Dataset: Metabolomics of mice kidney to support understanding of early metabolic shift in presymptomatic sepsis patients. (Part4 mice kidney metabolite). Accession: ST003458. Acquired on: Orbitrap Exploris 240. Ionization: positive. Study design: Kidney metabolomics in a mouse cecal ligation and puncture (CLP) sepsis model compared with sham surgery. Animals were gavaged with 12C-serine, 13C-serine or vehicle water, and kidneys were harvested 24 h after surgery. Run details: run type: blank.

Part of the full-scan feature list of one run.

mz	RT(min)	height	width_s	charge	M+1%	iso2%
184.144	13.07	5.6e4	4	-	-	-
336.326	13.07	5.2e4	16	-	-	-
267.268	13.08	6.5e4	13	-	-	-
481.891	13.08	6.1e4	5	-	-	-
489.315	13.08	6.0e4	5	-	-	-
522.753	13.08	5.4e4	5	-	-	-
270.279	13.09	1.3e5	9	-	-	-
183.174	13.09	7.1e4	40	-	-	-
196.126	13.09	5.8e4	7	-	-	-
615.455	13.09	5.1e4	5	-	-	-
540.447	13.10	2.3e5	7	1	38	-
716.553	13.10	7.1e4	7	-	-	-
446.802	13.10	5.6e4	3	-	-	-
88.087	13.10	5.5e4	5	-	-	-
87.083	13.11	3.8e5	10	-	-	-
168.102	13.11	7.0e4	5	-	-	-
88.039	13.11	6.9e4	7	-	-	-
467.301	13.11	6.0e4	5	-	-	-
142.086	13.11	5.8e4	5	-	-	-
556.442	13.11	5.1e4	5	-	-	-
429.369	13.12	8.2e4	5	-	-	-
229.143	13.12	6.4e4	15	-	-	-
144.983	13.12	6.2e4	30	-	-	-
114.055	13.12	6.0e4	9	-	-	-
691.350	13.13	7.1e4	12	-	-	-
103.050	13.13	6.7e4	56	-	-	-
672.526	13.14	1.2e5	9	-	-	-
291.195	13.14	7.1e4	7	-	-	-
237.185	13.14	6.3e4	10	-	-	-
380.337	13.14	6.2e4	11	-	-	-
532.711	13.14	5.9e4	7	-	-	-
119.085	13.14	5.8e4	9	-	-	-
172.170	13.15	7.2e4	20	-	-	-
131.070	13.15	6.5e4	29	-	-	-
670.233	13.15	6.0e4	14	-	-	-
135.969	13.15	6.0e4	7	-	-	-
337.932	13.15	5.6e4	5	-	-	-
496.421	13.16	2.4e5	8	1	32	-
734.572	13.16	8.7e4	7	-	-	-
469.296	13.17	9.0e4	21	-	-	-
